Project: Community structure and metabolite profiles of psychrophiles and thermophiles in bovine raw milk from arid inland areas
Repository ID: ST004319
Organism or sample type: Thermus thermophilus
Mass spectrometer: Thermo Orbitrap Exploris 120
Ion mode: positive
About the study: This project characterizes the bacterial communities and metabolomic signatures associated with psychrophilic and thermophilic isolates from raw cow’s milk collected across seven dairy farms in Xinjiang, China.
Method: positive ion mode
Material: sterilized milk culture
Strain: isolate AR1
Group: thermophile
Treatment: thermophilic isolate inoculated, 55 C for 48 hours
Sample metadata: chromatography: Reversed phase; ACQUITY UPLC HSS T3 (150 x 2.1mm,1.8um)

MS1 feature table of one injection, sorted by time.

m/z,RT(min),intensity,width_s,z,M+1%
376.2029,5.08,5.1e4,2,-,-
179.1433,5.09,4.3e4,6,-,-
196.0760,5.09,1.2e5,2,1,16
310.2383,5.09,5.5e4,2,-,-
245.7336,5.09,4.8e4,6,-,-
327.1421,5.09,4.5e4,3,-,-
197.1540,5.09,4.3e4,7,-,-
317.2799,5.09,3.8e4,2,-,-
190.1264,5.10,6.8e4,2,-,-
341.1415,5.10,6.5e4,3,-,-
243.2070,5.10,5.4e4,2,-,-
271.2748,5.10,3.7e4,3,-,-
235.1309,5.10,1.8e5,3,1,13
112.5198,5.10,4.3e4,4,-,-
195.1383,5.11,1.1e5,4,1,15
213.1489,5.11,4.6e4,6,-,-
230.1753,5.11,4.0e4,4,-,-
426.3223,5.12,4.9e4,3,-,-
284.2379,5.12,3.7e4,2,-,-
173.1651,5.12,6.5e4,3,-,-
290.2258,5.13,4.3e4,1,-,-
953.5418,5.13,4.0e4,7,-,-
296.2566,5.13,1.8e5,2,1,21
411.1769,5.14,2.0e5,2,1,25
451.1696,5.14,1.7e5,3,1,24
650.6071,5.14,6.9e4,3,-,-
308.2953,5.14,5.6e4,3,-,-
261.1314,5.14,4.9e4,9,-,-
351.9809,5.14,3.8e4,3,-,-
301.2855,5.14,1.1e5,2,-,-
299.1107,5.15,2.4e5,3,1,16
337.1991,5.15,9.8e4,3,-,-
324.6214,5.15,7.2e4,5,-,-
133.0286,5.15,6.6e4,3,-,-
158.0365,5.15,3.9e4,4,-,-
269.1002,5.15,3.8e4,2,-,-
195.0655,5.16,3.0e5,4,1,13
378.3221,5.16,1.7e5,4,1,25
847.4980,5.16,6.1e4,2,-,-
277.1285,5.16,3.9e4,3,-,-
189.0549,5.16,3.8e4,2,-,-
310.3109,5.16,8.2e4,3,-,-
248.1627,5.16,5.0e4,2,-,-
451.3305,5.16,4.9e4,2,-,-
166.0226,5.16,3.7e4,2,-,-
406.3535,5.17,1.5e5,3,1,34
428.3366,5.17,6.2e4,2,-,-
384.3093,5.17,2.2e5,3,1,26
377.1813,5.17,5.9e4,2,-,-
292.1921,5.17,4.4e4,4,-,-
321.0371,5.17,4.0e4,6,-,-
399.1632,5.18,2.2e5,2,1,22
240.1964,5.18,8.2e4,3,-,-
195.1224,5.18,7.7e4,71,-,-
370.3685,5.18,5.7e4,2,-,-
401.2953,5.18,3.9e4,5,-,-
167.9988,5.18,7.6e4,83,-,-
258.2069,5.18,5.5e4,3,-,-
100.5128,5.18,5.2e4,2,-,-
394.2080,5.18,4.3e4,3,-,-
259.1806,5.18,3.8e4,3,-,-
186.2219,5.19,2.2e5,3,1,16
118.5278,5.19,1.1e5,57,-,-
112.5198,5.19,7.0e4,5,-,-
360.2329,5.19,6.2e4,2,-,-
236.1438,5.19,4.5e4,2,-,-
759.2233,5.19,4.3e4,10,1,53
560.3452,5.20,1.0e5,3,1,31
267.1961,5.20,9.5e4,3,-,-
354.2258,5.20,7.7e4,3,-,-
101.0115,5.20,3.7e4,4,-,-
300.2177,5.20,5.6e4,2,-,-
323.4933,5.20,5.3e4,2,-,-
183.9890,5.20,3.9e4,12,-,-
228.2325,5.20,3.7e4,3,-,-
288.2733,5.20,3.0e5,3,-,-
288.2555,5.20,2.4e5,3,1,12
163.1120,5.20,1.7e5,3,-,-
311.2223,5.20,4.4e4,7,-,-
213.1140,5.20,4.3e4,11,-,-
419.8119,5.20,4.1e4,6,-,-
252.1589,5.20,4.0e4,8,-,-
535.2400,5.20,3.8e4,1,-,-
267.1596,5.20,3.7e4,4,-,-
224.0921,5.21,1.8e5,4,-,-
885.5534,5.21,4.0e4,9,-,-
288.1755,5.21,1.7e5,2,1,25
391.8356,5.21,1.0e5,2,2,57
288.3236,5.21,6.9e4,3,-,-
334.4798,5.21,6.5e4,3,-,-
267.7852,5.21,5.8e4,6,-,-
687.2026,5.21,5.0e4,5,-,-
130.5335,5.21,4.6e4,7,-,-
393.2407,5.21,4.1e4,9,-,-
330.5011,5.22,8.8e4,2,-,-
315.4312,5.22,7.3e4,9,-,-
112.5197,5.22,5.9e4,2,-,-
290.5914,5.22,5.7e4,3,-,-
315.6318,5.22,4.8e4,3,-,-
254.2483,5.22,9.0e4,2,-,-
394.2877,5.22,5.0e4,7,-,-
283.2748,5.22,4.3e4,2,-,-
545.8408,5.22,3.7e4,2,-,-
118.5278,5.23,8.7e4,3,-,-
833.5188,5.23,4.9e4,6,-,-
354.2659,5.23,3.8e4,2,-,-
291.1081,5.23,1.1e5,2,-,-
235.1330,5.23,9.1e4,3,-,-
307.0971,5.23,5.7e4,2,-,-
313.0903,5.24,2.4e5,2,1,21
249.1854,5.24,4.3e4,3,-,-
265.1789,5.24,3.9e4,4,-,-
213.1466,5.24,1.0e5,3,-,-
306.2918,5.24,6.5e4,4,-,-
423.2748,5.24,5.7e4,6,-,-
574.4920,5.24,5.6e4,5,-,-
211.1333,5.24,5.4e4,4,-,-
664.4580,5.24,4.0e4,8,-,-
953.5409,5.24,3.9e4,4,1,50
149.9883,5.24,3.9e4,5,-,-
112.5195,5.25,6.9e4,2,-,-
100.5129,5.25,6.4e4,4,-,-
193.1225,5.25,6.1e4,5,-,-
117.9597,5.25,4.9e4,6,-,-
211.1890,5.25,4.9e4,2,-,-
323.7444,5.25,4.3e4,3,-,-
279.1786,5.25,2.7e5,3,-,-
200.2376,5.26,3.7e5,3,-,-
240.2329,5.26,1.8e5,3,-,-
365.2776,5.26,1.1e5,3,-,-
271.2276,5.26,5.4e4,5,-,-
109.0225,5.26,2.5e5,55,-,-
176.0470,5.26,2.1e5,3,-,-
110.0086,5.26,1.2e5,6,-,-
428.3381,5.26,1.0e5,3,-,-
163.0757,5.26,7.7e4,4,-,-
394.0367,5.26,6.2e4,6,-,-
122.0966,5.26,5.1e4,5,-,-
184.0019,5.26,4.8e4,7,-,-
183.1019,5.26,3.7e4,3,-,-
331.1912,5.27,1.3e5,3,-,-
100.5128,5.27,8.9e4,4,-,-
175.9548,5.27,4.7e4,7,-,-
137.0460,5.27,4.5e4,13,-,-
119.5144,5.27,4.0e4,2,-,-
613.1840,5.27,3.7e4,4,-,-
258.2430,5.27,1.4e5,3,-,-
847.5010,5.27,8.0e4,3,-,-
354.2985,5.27,7.7e4,2,-,-
180.9901,5.27,6.7e4,3,-,-
370.3688,5.27,5.6e4,2,-,-
239.1279,5.27,5.4e4,2,-,-
102.0340,5.28,3.0e5,25,-,-
172.1699,5.28,1.1e5,3,-,-
261.1311,5.28,8.0e4,5,-,-
313.1799,5.28,6.8e4,3,-,-
650.8083,5.28,6.7e4,3,-,-
102.0915,5.28,4.7e4,4,-,-
292.1031,5.28,4.0e4,17,-,-
261.1103,5.28,3.7e5,5,1,16
562.2015,5.28,9.1e4,3,-,-
184.4857,5.28,6.5e4,21,-,-
363.2385,5.28,5.0e4,2,-,-
430.6532,5.28,4.7e4,3,-,-
540.2196,5.29,1.8e5,2,1,35
310.2381,5.29,7.7e4,3,-,-
343.1906,5.29,6.8e4,3,-,-
293.1727,5.29,5.5e4,2,-,-
309.2047,5.29,8.8e4,2,-,-
247.1785,5.29,7.0e4,2,-,-
381.1676,5.30,4.8e4,1,-,-
201.2409,5.30,4.5e4,1,-,-
214.1806,5.30,4.0e4,2,-,-
149.9562,5.30,8.3e4,3,-,-
225.1965,5.30,6.7e4,3,-,-
716.5228,5.30,5.7e4,2,-,-
758.5681,5.30,4.1e4,2,-,-
199.1808,5.31,1.0e5,22,-,-
178.1231,5.31,4.8e4,7,-,-
269.2116,5.31,4.5e4,2,-,-
244.2279,5.31,6.1e4,3,-,-
101.0115,5.31,4.4e4,1,-,-
266.1521,5.31,3.9e4,1,-,-
267.0607,5.31,8.5e4,2,-,-
184.0019,5.31,4.9e4,2,-,-
192.1386,5.31,3.7e4,2,-,-
583.5592,5.32,1.4e5,1,-,-
270.2798,5.32,8.8e4,3,-,-
175.4805,5.32,8.0e4,2,-,-
193.1221,5.32,7.8e4,4,-,-
181.1226,5.32,7.0e4,3,-,-
180.0384,5.32,6.6e4,2,-,-
714.5073,5.32,5.5e4,5,-,-
152.9951,5.32,4.8e4,2,-,-
323.4930,5.32,1.7e5,1,-,-
718.5379,5.32,4.5e4,3,-,-
130.0501,5.33,2.2e5,88,-,-
167.1069,5.33,1.0e5,4,-,-
101.5089,5.33,9.6e4,32,-,-
310.1138,5.33,9.0e4,28,-,-
165.9831,5.33,7.1e4,5,-,-
318.0433,5.33,5.8e4,3,-,-
405.3695,5.33,5.4e4,2,-,-
313.2747,5.33,5.3e4,6,-,-
348.3115,5.33,2.9e5,3,1,27
207.1747,5.33,1.5e5,31,-,-
350.9363,5.33,1.4e5,4,-,-
112.5199,5.33,1.0e5,11,-,-
226.2533,5.33,7.2e4,1,-,-
354.2986,5.34,2.8e5,2,-,-
258.2796,5.34,2.6e5,3,-,-
113.0347,5.34,8.1e4,3,-,-
496.3407,5.34,6.1e4,10,-,-
323.7439,5.34,5.8e4,6,-,-
352.1244,5.34,5.3e4,11,-,-
394.1353,5.34,5.9e4,5,-,-
575.9091,5.34,4.8e4,3,-,-
471.4526,5.34,4.3e4,2,-,-
384.2752,5.35,2.4e5,3,-,-
287.2781,5.35,1.5e5,3,-,-
156.9909,5.35,1.3e5,28,-,-
415.3213,5.35,1.1e5,2,-,-
313.2379,5.35,9.7e4,4,-,-
351.2708,5.35,8.3e4,6,-,-
311.2221,5.35,8.1e4,2,-,-
172.9777,5.35,7.9e4,5,-,-
242.2847,5.35,6.9e4,4,-,-
183.5881,5.35,5.3e4,2,-,-
111.0806,5.35,4.7e4,2,-,-
317.0745,5.35,3.3e5,2,1,19
268.1887,5.35,1.6e5,4,-,-
182.5880,5.35,1.2e5,3,-,-
128.0708,5.35,7.0e4,2,-,-
301.0306,5.35,6.7e4,2,-,-
137.0963,5.35,6.1e4,3,-,-
277.2168,5.35,5.9e4,4,-,-
101.0116,5.35,5.9e4,2,-,-
109.1013,5.36,1.4e5,3,-,-
328.1212,5.36,1.0e5,3,-,-
266.1522,5.36,9.8e4,3,-,-
158.1542,5.36,9.5e4,4,-,-
339.3740,5.36,8.1e4,5,-,-
200.1469,5.36,8.0e4,2,-,-
335.0852,5.36,6.2e4,2,-,-
339.3264,5.36,6.0e4,17,-,-
613.1848,5.36,5.2e4,2,-,-
223.1697,5.36,5.2e4,4,-,-
403.2332,5.36,3.8e4,4,-,-
229.1803,5.36,4.0e5,4,1,21
267.1959,5.36,3.2e5,3,1,18
110.5220,5.36,2.5e5,61,-,-
323.2423,5.36,2.1e5,7,-,-
369.5997,5.36,1.7e5,3,-,-
384.6095,5.36,1.0e5,3,-,-
295.2272,5.36,9.4e4,5,-,-
307.1890,5.36,7.5e4,4,-,-
164.0426,5.36,5.3e4,2,-,-
151.1484,5.36,5.2e4,3,-,-
130.0865,5.36,4.9e4,19,-,-
147.1170,5.36,4.0e4,3,-,-
226.1594,5.36,3.9e4,6,-,-
149.1327,5.36,3.8e4,3,-,-
273.2541,5.37,1.9e5,3,-,-
260.0041,5.37,1.8e5,2,-,-
387.3226,5.37,1.0e5,2,-,-
227.1260,5.37,8.2e4,3,-,-
184.4857,5.37,6.7e4,3,-,-
183.1747,5.37,6.4e4,4,-,-
133.1014,5.37,6.3e4,6,-,-
119.0857,5.37,5.5e4,3,-,-
151.0756,5.37,5.3e4,2,-,-
204.9672,5.37,4.6e4,19,-,-
178.1230,5.37,4.3e4,19,-,-
143.0817,5.37,4.2e4,14,-,-
114.9717,5.37,4.1e4,15,-,-
314.3059,5.37,4.0e4,2,-,-
119.0898,5.37,4.0e4,7,-,-
415.1721,5.37,1.4e5,3,-,-
135.0806,5.37,1.1e5,2,-,-
123.0806,5.37,5.6e4,3,-,-
227.1647,5.37,5.0e4,2,-,-
340.1213,5.37,3.9e4,1,-,-
469.1799,5.38,1.2e5,2,-,-
107.0493,5.38,7.8e4,2,-,-
369.9341,5.38,6.3e4,4,-,-
313.1993,5.38,5.8e4,3,-,-
477.3669,5.38,5.4e4,3,-,-
245.1752,5.38,4.9e4,3,-,-
123.1171,5.38,4.2e4,3,-,-
183.9889,5.38,4.2e4,6,-,-
180.9901,5.38,4.0e4,17,-,-
200.2377,5.38,2.0e5,3,1,17
210.0918,5.38,1.7e5,4,-,-
265.1419,5.38,6.1e4,3,-,-
394.0370,5.38,3.8e4,4,-,-
362.3274,5.39,1.4e5,2,1,27
197.1176,5.39,5.5e4,4,-,-
148.9772,5.39,4.1e4,15,-,-
220.0761,5.39,3.9e4,2,-,-
540.3542,5.39,3.8e4,2,-,-
195.1383,5.39,4.5e4,5,-,-
503.8878,5.40,3.3e5,4,2,63
272.2589,5.40,2.3e5,3,1,21
248.1438,5.40,5.7e4,4,-,-
528.2651,5.40,6.1e4,2,-,-
424.1223,5.40,5.3e4,3,-,-
348.2828,5.40,4.6e4,2,-,-
413.1789,5.40,3.8e4,2,-,-
254.2120,5.41,2.0e5,3,1,13
360.2682,5.41,5.1e4,4,-,-
430.9883,5.41,4.5e4,7,-,-
294.2047,5.41,4.0e4,2,-,-
272.2226,5.41,1.8e5,3,1,17
195.1019,5.41,1.0e5,3,-,-
237.1488,5.41,4.7e4,5,-,-
262.1783,5.42,2.0e5,3,1,22
240.1963,5.42,1.3e5,3,-,-
192.1386,5.42,1.2e5,3,-,-
268.2639,5.42,1.1e5,3,-,-
156.9662,5.42,4.6e4,9,-,-
258.2796,5.42,3.4e5,2,1,19
332.0950,5.42,5.2e4,4,-,-
200.1649,5.42,5.1e4,4,-,-
390.3587,5.43,8.3e4,2,-,-
165.0913,5.43,3.7e4,4,-,-
346.3322,5.44,3.4e5,2,1,23
485.2002,5.44,1.8e5,2,1,29
509.2767,5.44,8.9e4,2,-,-
480.2448,5.44,4.6e4,2,-,-
135.0810,5.44,4.5e4,2,-,-
330.2646,5.44,3.7e4,2,-,-
260.0646,5.45,1.8e5,2,-,-
130.9666,5.45,5.3e4,22,-,-
442.7848,5.45,5.2e4,1,-,-
258.2432,5.45,5.1e4,2,-,-
481.8747,5.45,3.8e4,8,2,66
554.2355,5.46,1.5e5,3,1,37
576.2176,5.46,7.6e4,3,-,-
347.1839,5.46,7.1e4,3,-,-
244.1912,5.46,7.0e4,7,-,-
298.2746,5.46,5.0e4,7,-,-
645.4770,5.46,4.2e4,12,-,-
273.2624,5.46,4.1e4,2,-,-
265.1788,5.46,3.8e4,10,-,-
237.2330,5.46,3.8e4,1,-,-
269.2117,5.46,2.9e5,3,1,18
321.5855,5.46,1.1e5,6,3,64
251.2009,5.46,8.3e4,3,-,-
266.1732,5.46,4.2e4,3,-,-
309.2048,5.46,8.9e4,3,-,-
181.1227,5.47,6.1e4,5,-,-
224.0630,5.48,7.8e4,3,-,-
225.0610,5.48,7.2e4,2,-,-
112.5200,5.48,7.0e4,2,-,-
403.2939,5.48,7.0e4,2,-,-
460.3907,5.48,3.9e4,2,-,-
185.0812,5.48,7.4e4,2,-,-
424.3218,5.48,6.9e4,2,1,39
355.1372,5.48,6.3e4,4,-,-
175.1120,5.48,4.5e4,3,-,-
129.0185,5.48,4.2e4,3,-,-
401.2962,5.48,4.1e4,4,-,-
305.1601,5.49,2.6e5,2,1,15
140.0684,5.49,1.9e5,30,-,-
203.0919,5.49,4.1e4,2,-,-
259.1545,5.49,9.8e4,3,-,-
386.2545,5.50,4.5e4,3,-,-
321.1466,5.50,1.1e5,3,-,-
330.3010,5.50,1.0e5,3,-,-
391.2101,5.51,1.6e5,3,1,23
255.1596,5.51,1.5e5,3,-,-
302.2697,5.51,3.0e5,4,1,21
286.3110,5.52,1.9e5,3,1,19
362.3272,5.52,7.7e4,2,-,-
329.3170,5.52,6.1e4,2,-,-
374.2716,5.52,2.3e5,3,3,61
346.2959,5.52,1.5e5,2,1,21
179.1070,5.52,7.4e4,3,-,-
847.6999,5.53,6.8e4,12,-,-
368.3142,5.53,6.7e4,2,-,-
235.1698,5.53,7.6e4,3,-,-
261.1941,5.53,4.3e4,2,-,-
193.1227,5.54,5.3e4,3,-,-
560.9040,5.54,4.2e4,4,2,83
327.1058,5.54,1.6e5,2,-,-
390.3589,5.54,8.1e4,2,-,-
665.2677,5.54,7.9e4,2,-,-
453.3695,5.54,5.1e4,2,-,-
210.1857,5.55,7.1e4,4,-,-
308.2956,5.55,6.9e4,8,-,-
102.0915,5.55,4.4e4,10,-,-
315.4311,5.55,4.1e4,6,-,-
389.2316,5.55,3.7e4,5,-,-
279.2323,5.56,1.2e5,6,-,-
262.2534,5.56,1.0e5,3,-,-
313.2378,5.56,5.7e4,6,-,-
295.2274,5.56,1.1e5,6,-,-
429.2234,5.56,5.9e4,6,-,-
101.0116,5.56,4.8e4,5,-,-
429.1875,5.56,4.5e4,3,-,-
